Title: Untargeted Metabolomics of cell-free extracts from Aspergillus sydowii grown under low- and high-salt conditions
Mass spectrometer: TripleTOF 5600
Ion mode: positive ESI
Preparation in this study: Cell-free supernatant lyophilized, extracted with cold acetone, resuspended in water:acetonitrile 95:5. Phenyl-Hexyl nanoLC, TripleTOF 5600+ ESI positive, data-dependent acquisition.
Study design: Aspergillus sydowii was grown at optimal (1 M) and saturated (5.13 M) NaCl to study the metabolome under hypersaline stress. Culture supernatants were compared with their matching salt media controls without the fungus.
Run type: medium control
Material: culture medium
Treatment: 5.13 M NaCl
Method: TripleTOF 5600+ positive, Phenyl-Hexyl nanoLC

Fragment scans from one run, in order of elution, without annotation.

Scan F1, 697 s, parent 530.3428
TALL [above 30% of base peak]	170.1548, 439.3240, 467.3451, 530.3453
MEDIUM [10-30%]	421.3044, 454.3435
SHORT [below 10%]	138.1279, 153.1469, 168.1383, 183.1604, 184.1682, 268.1671, 286.1720, 302.1949, 385.2504, 385.2796, 421.3200, 426.3222, 451.3116, 451.3367, 453.3337, 453.3558

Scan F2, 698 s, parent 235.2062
TALL [above 30% of base peak]	217.1955, 235.2038
SHORT [below 10%]	86.0982, 123.0421, 123.1190, 132.9632, 142.9496, 147.1200, 160.9514, 161.1386, 161.9565, 175.1461, 177.0757, 177.1650, 179.1076, 188.9872, 189.0292, 189.0618, 189.9863, 191.1775, 193.9353, 217.2246

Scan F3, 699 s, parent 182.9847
TALL [above 30% of base peak]	141.9600, 155.0472
MEDIUM [10-30%]	97.9689, 105.0340, 127.0178, 137.9663, 141.9361, 155.1168, 182.9845
SHORT [below 10%]	80.9945, 95.0844, 98.9878, 123.0794, 126.9513, 127.0345, 137.0566, 138.9713, 153.9677, 155.0669, 165.0557, 165.0941, 166.0472

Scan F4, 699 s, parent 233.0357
TALL [above 30% of base peak]	128.9522, 140.9836, 141.9605, 146.0006, 186.9999, 187.0203, 215.0343
MEDIUM [10-30%]	129.9599, 140.9938, 146.9850, 171.9736, 173.0995, 176.9819, 187.0145, 191.9893
SHORT [below 10%]	145.1043, 158.9726, 187.9959, 205.1012, 215.1483

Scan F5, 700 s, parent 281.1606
TALL [above 30% of base peak]	87.0446, 219.1234
MEDIUM [10-30%]	131.0722, 151.0322, 163.0831, 195.1332, 202.1111, 263.1808
SHORT [below 10%]	131.0656, 133.0797, 149.0218, 150.0213, 150.0298, 189.0173, 191.0287, 197.1373, 217.0470, 223.0745, 245.1123, 248.9908, 263.0261, 281.1571

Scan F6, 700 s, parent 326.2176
TALL [above 30% of base peak]	219.1187, 326.2170
MEDIUM [10-30%]	281.1682
SHORT [below 10%]	87.0465, 131.0777, 187.1399

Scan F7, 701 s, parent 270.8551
TALL [above 30% of base peak]	143.0960, 193.1400, 202.1072, 229.0920, 270.8579
MEDIUM [10-30%]	102.0923, 123.1164, 123.1229, 144.1025, 145.0486, 171.1262, 183.0566, 188.9880, 201.0706, 214.1399, 221.1596, 229.2128
SHORT [below 10%]	81.0737, 214.1499, 228.1243, 245.1507, 253.1479

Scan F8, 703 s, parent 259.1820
TALL [above 30% of base peak]	123.1154, 171.1276, 202.1085, 259.1815
MEDIUM [10-30%]	81.0705, 140.1416, 143.0959, 145.0490, 189.1294, 193.1380, 208.8143, 227.1374, 238.9591, 243.1499, 245.1510, 246.1465
SHORT [below 10%]	124.1156, 171.1764, 184.1316, 209.1471, 212.1582, 236.1760

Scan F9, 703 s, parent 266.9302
TALL [above 30% of base peak]	81.0690, 123.0013, 133.0843, 143.0955, 151.0428, 162.0723, 193.1406, 193.1661, 200.1480, 202.1003, 202.1130, 208.1872, 220.9871, 221.1488, 225.1130, 227.1367, 228.1583, 242.1737, 249.0489, 249.0769, 249.1438, 249.1847

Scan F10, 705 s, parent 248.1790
TALL [above 30% of base peak]	106.0889, 188.9857, 189.0093, 202.1060
MEDIUM [10-30%]	74.0614, 123.0799, 123.1166, 124.1198, 128.0981, 143.0936, 145.0518, 159.9724, 160.9530, 160.9850, 162.0721, 173.0562, 184.1208, 184.1364, 202.0831, 203.0004, 203.1100, 233.0294

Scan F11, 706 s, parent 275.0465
TALL [above 30% of base peak]	102.0922, 123.1154, 145.0520, 158.9740, 160.9916, 188.0093, 188.9837, 193.1396, 202.1064, 215.1504, 234.0193, 238.1655, 245.1508
MEDIUM [10-30%]	81.0735, 124.1221, 169.0879, 187.0040, 190.0285, 203.1135, 227.1358, 246.1274, 265.1690

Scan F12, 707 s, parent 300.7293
TALL [above 30% of base peak]	123.1182, 143.0956, 193.1403, 202.1087, 216.1244, 217.1275, 245.1509, 250.1565
MEDIUM [10-30%]	124.1213, 159.0662, 203.1119, 227.1404, 228.1429, 246.1533
SHORT [below 10%]	85.0665, 145.0495, 160.0688, 165.1087, 184.1343, 230.1401, 251.1591, 283.1083

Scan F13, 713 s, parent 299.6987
TALL [above 30% of base peak]	123.1166, 143.0941, 193.1396, 202.1077, 245.1511
MEDIUM [10-30%]	145.0503, 184.1339, 190.1252, 227.1388, 232.8211, 243.1476, 246.1378, 250.1548, 262.1272, 284.1896, 293.1938, 299.6988
SHORT [below 10%]	238.9135, 265.1660, 271.1699, 273.1590, 284.0515

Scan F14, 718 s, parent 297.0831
TALL [above 30% of base peak]	281.0517
MEDIUM [10-30%]	89.0614, 103.0762, 133.0860, 147.1026, 202.1087
SHORT [below 10%]	59.0525, 123.1191, 143.0944, 145.0511, 177.1132, 245.1507, 246.1384, 253.1680, 265.0195, 284.1938, 297.0822

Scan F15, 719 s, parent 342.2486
TALL [above 30% of base peak]	239.1471, 342.2436
MEDIUM [10-30%]	133.0888, 297.1921
SHORT [below 10%]	103.0763, 147.1068, 177.1118, 183.1495, 193.1303, 202.1066, 221.1382, 299.8521, 300.1539, 302.2057

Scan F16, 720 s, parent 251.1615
TALL [above 30% of base peak]	139.0399, 149.0219, 202.1209, 251.1635
MEDIUM [10-30%]	120.0583, 121.0297, 123.1174, 177.0510, 202.1010, 223.1255, 233.1014, 233.1347
SHORT [below 10%]	71.0824, 168.1451, 182.1069, 184.1402, 205.0121, 215.1428, 218.1490, 227.1426, 232.1615, 233.0413

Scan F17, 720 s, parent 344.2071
TALL [above 30% of base peak]	344.2086
MEDIUM [10-30%]	130.0871, 216.1221
SHORT [below 10%]	73.0314, 123.1171, 143.0960, 156.1019, 159.0657, 184.1375, 202.1071, 212.1636, 239.1471, 241.1510, 242.1365, 245.1475, 255.1581, 284.1879, 285.1855, 302.2091, 327.2070

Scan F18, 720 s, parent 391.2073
TALL [above 30% of base peak]	314.1997, 391.2052
MEDIUM [10-30%]	102.0921, 149.0254
SHORT [below 10%]	124.1100, 138.1328, 147.0723, 152.1429, 167.0338, 168.1394, 193.1364, 216.1207, 285.1742, 302.1892, 302.2033, 304.0923, 313.2110, 328.2218, 330.1873, 358.0614

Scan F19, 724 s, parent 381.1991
TALL [above 30% of base peak]	123.1164, 188.1278, 193.1388, 202.1079, 284.6841
MEDIUM [10-30%]	102.0920, 143.0943, 145.0501, 184.1340, 227.1394, 245.1488, 284.1869, 285.1862, 302.1952, 317.8827, 324.2179, 327.2274, 334.7278, 335.2324, 345.2386, 381.2027
SHORT [below 10%]	184.1693

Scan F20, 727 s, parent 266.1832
TALL [above 30% of base peak]	123.1166, 171.1274, 202.1073, 245.1530, 258.1715
MEDIUM [10-30%]	81.0719, 140.1426, 143.0950, 145.0481, 184.1311, 190.1270, 208.8123, 227.1398, 243.1494
SHORT [below 10%]	85.0665, 95.0883, 102.0915, 124.1220, 162.0713, 193.1379, 256.8271, 259.1683

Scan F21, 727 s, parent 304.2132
TALL [above 30% of base peak]	215.1276, 304.2132
MEDIUM [10-30%]	202.1105
SHORT [below 10%]	102.0935, 123.1175, 143.0959, 145.0509, 156.0993, 170.0781, 184.1329, 184.1559, 190.1282, 193.1405, 214.1400, 243.1457, 245.1521, 250.8485, 261.1319, 267.8994, 271.1727, 284.1884, 302.1966

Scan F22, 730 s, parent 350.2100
TALL [above 30% of base peak]	202.1093, 250.1610, 262.1263, 350.2095
MEDIUM [10-30%]	123.1165, 143.0952, 216.1223, 243.1514, 261.1248, 302.2025, 317.8835, 324.2235, 332.0399
SHORT [below 10%]	145.0492, 159.0741, 184.1344, 193.1393, 227.1552, 263.1639, 284.1841, 286.0523, 314.0392

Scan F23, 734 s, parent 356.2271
TALL [above 30% of base peak]	143.0939, 202.1072, 260.1136, 267.9997
MEDIUM [10-30%]	102.0910, 123.1149, 145.0473, 184.1350, 193.1397, 212.1476, 216.1293, 224.1476, 228.1234, 243.1435, 245.1505, 272.1444, 284.1844, 302.1985, 310.1855, 311.2026, 324.2160, 334.7264

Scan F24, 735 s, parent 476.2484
TALL [above 30% of base peak]	476.2495
MEDIUM [10-30%]	216.1208, 262.1280
SHORT [below 10%]	123.1143, 159.0652, 176.0930, 187.0610, 202.1089, 204.0894, 205.0713, 242.1369, 244.1165, 270.1292, 284.6907, 285.1776, 288.1481, 298.2054, 302.0462, 327.2345, 334.7294, 385.2824, 458.2623

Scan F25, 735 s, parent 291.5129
TALL [above 30% of base peak]	123.1165, 143.0950, 202.1082, 203.1107, 245.1503
MEDIUM [10-30%]	81.0711, 124.1193, 145.0485, 159.0641, 162.0775, 184.1324, 193.1405, 216.1219, 217.1230, 227.1387, 228.1315, 243.1493, 246.1560, 250.1544, 265.1721, 284.1870, 285.1860

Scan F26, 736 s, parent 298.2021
TALL [above 30% of base peak]	216.1218, 282.0519, 298.2025
SHORT [below 10%]	159.0603, 166.1655, 202.1071, 266.0139, 266.0410

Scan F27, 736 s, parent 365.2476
TALL [above 30% of base peak]	202.1072
MEDIUM [10-30%]	123.1166, 143.0940, 145.0480, 184.1368, 193.1388, 227.1390, 245.1474, 265.1606, 284.1873, 285.1910, 302.1965, 318.2199, 324.2173, 345.2379
SHORT [below 10%]	81.0738, 102.0901, 203.1099, 228.1251, 303.1934, 309.7067, 334.7320

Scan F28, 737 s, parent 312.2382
TALL [above 30% of base peak]	267.1798, 312.2366
SHORT [below 10%]	73.0664, 87.0438, 89.0605, 117.0908, 131.0704, 133.0868, 161.1166, 175.0979, 177.1104, 202.1100, 207.1217, 209.1399, 213.0519, 253.0177, 271.0227, 271.2633, 295.1721

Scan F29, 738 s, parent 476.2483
TALL [above 30% of base peak]	262.1296, 476.2488
MEDIUM [10-30%]	216.1231
SHORT [below 10%]	102.0939, 123.1151, 176.0903, 202.1028, 204.0870, 244.1193, 272.0319, 284.6864, 288.1455, 298.1949, 302.0435, 334.7208, 344.2142, 412.2745, 430.1990, 458.2508

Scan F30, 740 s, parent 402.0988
TALL [above 30% of base peak]	384.0854, 402.0984
MEDIUM [10-30%]	202.1078, 356.1005
SHORT [below 10%]	158.1165, 228.0201, 229.0212, 246.0133, 283.0689, 292.0867, 294.0963, 310.0952, 312.1091, 327.1981, 338.0805, 340.0923, 366.0780

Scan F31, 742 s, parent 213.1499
TALL [above 30% of base peak]	167.0693, 213.1485
MEDIUM [10-30%]	195.0979
SHORT [below 10%]	139.0772, 183.1478, 195.0354, 211.1441

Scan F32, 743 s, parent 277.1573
TALL [above 30% of base peak]	123.1164, 143.0948, 202.1061, 277.1543
MEDIUM [10-30%]	136.0754, 145.0511, 184.1329, 193.1380, 204.1373, 243.1484, 245.1518, 247.7652, 249.1543, 264.7786
SHORT [below 10%]	102.0914, 124.1229, 190.1253, 203.1066, 227.1399, 247.9689, 248.1655, 249.1684

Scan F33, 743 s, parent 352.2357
TALL [above 30% of base peak]	171.1248, 202.1075, 216.1256, 258.1687
MEDIUM [10-30%]	123.1165, 140.1426, 143.0942, 245.1504, 250.1566, 284.1862, 284.6852, 285.1894, 298.7026, 301.2166, 311.0673, 312.7160, 324.2131, 352.2396
SHORT [below 10%]	81.0691, 203.1094, 313.2173, 341.2413

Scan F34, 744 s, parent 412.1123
TALL [above 30% of base peak]	193.1392, 202.1077, 284.1846, 285.1866, 302.1978
MEDIUM [10-30%]	102.0908, 123.1175, 143.0944, 145.0502, 184.1355, 228.1230, 245.1537, 324.2162, 325.7220, 327.2252, 334.7285, 345.2495, 367.2593, 384.7365, 385.2426, 402.2150, 406.2661

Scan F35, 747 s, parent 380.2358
TALL [above 30% of base peak]	143.0948, 202.1081, 216.1242, 250.1555, 262.1277, 273.1591
MEDIUM [10-30%]	123.1185, 159.0649, 184.1342, 244.1185, 324.2158
SHORT [below 10%]	140.1444, 145.0494, 156.1035, 187.0595, 204.0874, 205.0704, 245.1499, 284.1862, 286.1654, 291.1931, 341.2414

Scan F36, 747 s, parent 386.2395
TALL [above 30% of base peak]	283.1763
MEDIUM [10-30%]	133.0856, 386.2382
SHORT [below 10%]	89.0608, 177.1115, 202.1145, 282.0346, 305.7204, 341.2239, 369.2085

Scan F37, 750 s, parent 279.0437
TALL [above 30% of base peak]	149.0240
MEDIUM [10-30%]	123.1174, 202.1091
SHORT [below 10%]	81.0761, 143.0943, 156.1068, 184.1354, 190.1241, 201.0474, 203.1068, 205.0877, 227.1411, 228.1348, 243.1440, 245.1532, 250.8484, 256.8297, 258.3157, 271.1756

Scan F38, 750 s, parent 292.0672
TALL [above 30% of base peak]	123.1175, 143.0951, 202.1063
MEDIUM [10-30%]	81.0716, 145.0506, 159.0657, 184.1336, 185.1424, 193.1393, 203.1082, 216.1249, 227.1404, 228.1267, 234.0216, 243.1492, 245.1476, 250.1579, 251.1591, 258.1700, 284.1889
SHORT [below 10%]	246.1311, 265.1665

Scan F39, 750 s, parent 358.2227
TALL [above 30% of base peak]	358.2248
MEDIUM [10-30%]	144.1038, 216.1245
SHORT [below 10%]	87.0477, 115.0485, 123.1164, 143.0943, 143.1051, 176.0942, 181.1389, 183.1393, 184.1334, 202.1047, 245.1451, 258.1694, 285.1763, 302.1997

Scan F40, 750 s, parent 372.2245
TALL [above 30% of base peak]	267.9995, 356.0718
MEDIUM [10-30%]	266.9999
SHORT [below 10%]	73.0495, 202.1054, 282.0507, 284.1837, 286.0158, 327.2014, 355.1916, 355.2555, 372.2278

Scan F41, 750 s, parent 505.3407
TALL [above 30% of base peak]	202.1055, 216.1273, 285.1825, 460.2910
MEDIUM [10-30%]	123.1200, 133.0906, 203.1052, 221.1367, 228.1378, 245.1495, 284.1789, 285.6915, 324.2036, 416.2427, 450.9580, 451.7996, 459.2680, 459.2832, 485.2650, 485.2939, 485.3172, 486.2842

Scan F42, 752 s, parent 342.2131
TALL [above 30% of base peak]	87.0460, 325.1880
MEDIUM [10-30%]	342.2139
SHORT [below 10%]	89.0609, 123.1224, 131.0689, 133.0890, 143.0952, 177.1163, 184.1338, 193.1394, 202.1084, 216.1203, 219.1241, 227.1419, 250.1641, 283.1742, 288.8627, 318.0262, 324.2368, 324.3859

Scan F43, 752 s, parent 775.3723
TALL [above 30% of base peak]	260.1237, 567.8531, 674.3085, 675.4297
MEDIUM [10-30%]	171.0791, 216.1185, 261.1303, 367.2484, 408.1910, 432.7911, 485.2968, 486.2844, 505.2575, 526.3351, 533.3426, 533.8357, 550.2785, 568.3710, 574.8758, 594.2576, 708.3928, 731.3212

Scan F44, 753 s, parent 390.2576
TALL [above 30% of base peak]	143.0935, 193.1392, 202.1076, 284.6847, 285.1848, 345.2407, 384.7431
MEDIUM [10-30%]	102.0917, 123.1164, 227.1408, 245.1491, 284.1844, 284.8616, 302.1950, 312.2143, 317.8853, 324.2263, 325.7216, 361.2426, 367.2626, 377.8546, 378.9150

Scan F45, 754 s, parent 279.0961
TALL [above 30% of base peak]	149.0237, 202.1068, 279.0923
MEDIUM [10-30%]	123.1176, 143.0948, 205.0865
SHORT [below 10%]	81.0719, 102.0912, 145.0501, 162.0747, 184.1332, 185.1261, 190.1279, 193.1399, 201.0465, 227.1413, 228.1307, 243.1476, 245.1491, 246.1494

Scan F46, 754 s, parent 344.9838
TALL [above 30% of base peak]	123.1189, 202.1090, 302.1947
MEDIUM [10-30%]	102.0906, 143.0954, 145.0495, 184.1330, 193.1384, 203.1132, 227.1433, 245.1520, 284.1855, 284.6848, 285.1840, 303.1985, 324.2198, 334.7276
SHORT [below 10%]	81.0719, 223.8217, 243.1469, 314.7159, 325.7263

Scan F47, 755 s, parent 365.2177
TALL [above 30% of base peak]	202.1073, 284.6849, 365.2159
MEDIUM [10-30%]	123.1150, 143.0938, 145.0486, 184.1360, 193.1417, 203.1078, 216.1222, 243.1467, 245.1461, 250.1535, 258.1520, 265.1668, 284.1866, 285.1893, 302.2040, 335.2357, 341.2415
SHORT [below 10%]	81.0733, 327.2253

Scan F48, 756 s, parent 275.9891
TALL [above 30% of base peak]	123.1176, 202.1082
MEDIUM [10-30%]	81.0718, 143.0945, 145.0502, 162.0756, 184.1334, 193.1373, 203.1122, 227.1405, 243.1459, 245.1514
SHORT [below 10%]	85.0646, 102.0934, 124.1189, 156.1044, 190.1253, 228.1193, 246.1421, 256.8282, 271.1772

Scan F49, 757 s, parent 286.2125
TALL [above 30% of base peak]	112.0764, 123.1153, 202.1068, 223.1437
MEDIUM [10-30%]	143.0939, 145.0487, 184.1306, 193.1425, 227.1406, 243.1470, 245.1495, 268.1145, 284.1831
SHORT [below 10%]	81.0715, 138.0874, 190.1290, 228.1244, 256.8285, 258.1646, 268.1551, 271.1801, 284.6893

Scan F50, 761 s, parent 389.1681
TALL [above 30% of base peak]	245.1293, 389.1733
MEDIUM [10-30%]	202.1085, 223.0633, 227.1196, 255.1175, 281.0515, 285.1901, 343.1690, 353.1512, 356.0696
SHORT [below 10%]	123.1163, 143.0957, 207.0321, 216.1249, 228.1137, 257.1347, 284.1888, 284.6845, 317.8796, 371.1198, 372.1021

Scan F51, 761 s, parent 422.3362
TALL [above 30% of base peak]	182.1911
MEDIUM [10-30%]	211.1452, 212.1485

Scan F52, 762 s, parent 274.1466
TALL [above 30% of base peak]	202.1071, 233.1267, 257.1144
MEDIUM [10-30%]	123.1174, 143.0941, 145.0489, 243.1477, 245.1488
SHORT [below 10%]	81.0715, 151.0525, 162.0792, 171.1285, 184.1376, 190.1266, 193.1366, 203.1090, 227.1426, 230.1203, 256.8320, 258.1750, 265.1699, 274.1445

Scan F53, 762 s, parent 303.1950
TALL [above 30% of base peak]	123.1153, 202.1063
MEDIUM [10-30%]	143.0945, 145.0491, 162.0749, 203.1142, 216.1246, 243.1477, 245.1502, 250.1572, 284.1905
SHORT [below 10%]	81.0719, 169.0962, 184.1350, 190.1252, 227.1429, 228.1242, 228.1490, 256.8354, 285.1743, 286.1858, 303.1937

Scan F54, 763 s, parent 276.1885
TALL [above 30% of base peak]	123.1168, 202.1072
MEDIUM [10-30%]	81.0722, 143.0935, 145.0489, 184.1332, 193.1391, 203.1098, 227.1376, 243.1509, 245.1477
SHORT [below 10%]	95.0848, 102.0931, 124.1174, 162.0759, 169.0983, 190.1245, 215.1186, 228.1331, 234.1547, 265.1719, 271.1700

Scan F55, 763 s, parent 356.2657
TALL [above 30% of base peak]	311.2064, 356.2670
MEDIUM [10-30%]	311.0774
SHORT [below 10%]	89.0614, 117.0911, 133.0841, 133.0923, 161.1166, 177.1124, 186.1476, 202.1080, 215.1148, 228.1304, 253.9970, 267.0378, 267.9956, 298.1966, 310.0749, 310.1039, 315.0610, 315.1645, 346.1502

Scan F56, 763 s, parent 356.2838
TALL [above 30% of base peak]	311.2066
MEDIUM [10-30%]	311.0708
SHORT [below 10%]	117.0907, 123.1170, 133.0870, 161.1180, 177.1112, 202.1052, 215.1169, 221.1380, 253.9996, 267.0419, 283.0751, 315.0698, 315.1690, 315.6732

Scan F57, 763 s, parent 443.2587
TALL [above 30% of base peak]	233.1253
MEDIUM [10-30%]	211.1407, 338.1970
SHORT [below 10%]	184.1320, 202.0990, 211.1542, 314.0801, 324.2132, 338.6979, 343.2126, 443.2615

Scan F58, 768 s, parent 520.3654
TALL [above 30% of base peak]	133.0862, 177.1113, 503.3066
MEDIUM [10-30%]	89.0610
SHORT [below 10%]	131.0710, 175.0972, 221.1386, 265.1648, 281.0528, 282.0511, 309.1920, 353.2188, 391.7447, 415.2571, 459.2803, 485.2930

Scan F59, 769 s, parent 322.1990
TALL [above 30% of base peak]	123.1169, 143.0942, 202.1084, 260.1126
MEDIUM [10-30%]	145.0510, 184.1347, 188.0114, 188.9838, 216.1240, 227.1379, 234.0196, 243.1480, 245.1529, 250.1542, 272.1520, 284.1879, 284.6858, 285.1873, 302.1977, 322.2028
SHORT [below 10%]	81.0725, 203.0549

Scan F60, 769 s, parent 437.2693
TALL [above 30% of base peak]	123.1167, 202.1073, 216.1230, 284.1896, 285.1833, 322.1777, 334.7275, 346.1488, 365.8969, 437.2724
MEDIUM [10-30%]	145.0464, 184.1375, 245.1507, 246.1492, 265.1597, 324.2198, 366.2351, 367.2649, 385.2857, 406.7482, 419.2070, 434.7872

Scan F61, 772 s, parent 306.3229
TALL [above 30% of base peak]	123.1161, 143.0953, 202.1093
MEDIUM [10-30%]	81.0712, 145.0490, 171.1272, 184.1337, 193.1391, 203.1122, 216.1240, 227.1389, 243.1496, 245.1515, 258.1712, 284.1857, 302.1987
SHORT [below 10%]	140.1459, 162.0754, 190.1235, 228.1251, 250.1597, 271.1747

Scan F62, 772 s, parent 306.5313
TALL [above 30% of base peak]	123.1180, 202.1079
MEDIUM [10-30%]	81.0716, 143.0951, 145.0502, 184.1328, 193.1390, 203.1104, 216.1234, 227.1402, 243.1472, 245.1516, 284.1875, 285.1836, 302.1990
SHORT [below 10%]	171.1256, 190.1260, 228.1252, 250.1578, 258.1733, 284.6850, 301.2135

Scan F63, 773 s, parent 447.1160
TALL [above 30% of base peak]	343.0169, 431.0858
MEDIUM [10-30%]	202.1087, 341.0165, 342.0233
SHORT [below 10%]	73.0496, 123.1155, 147.0657, 149.0626, 203.0563, 216.1228, 227.0397, 284.1845, 284.6930, 285.1771, 325.7361, 326.9814, 327.2274, 341.0384, 345.2381, 356.2068, 357.0741
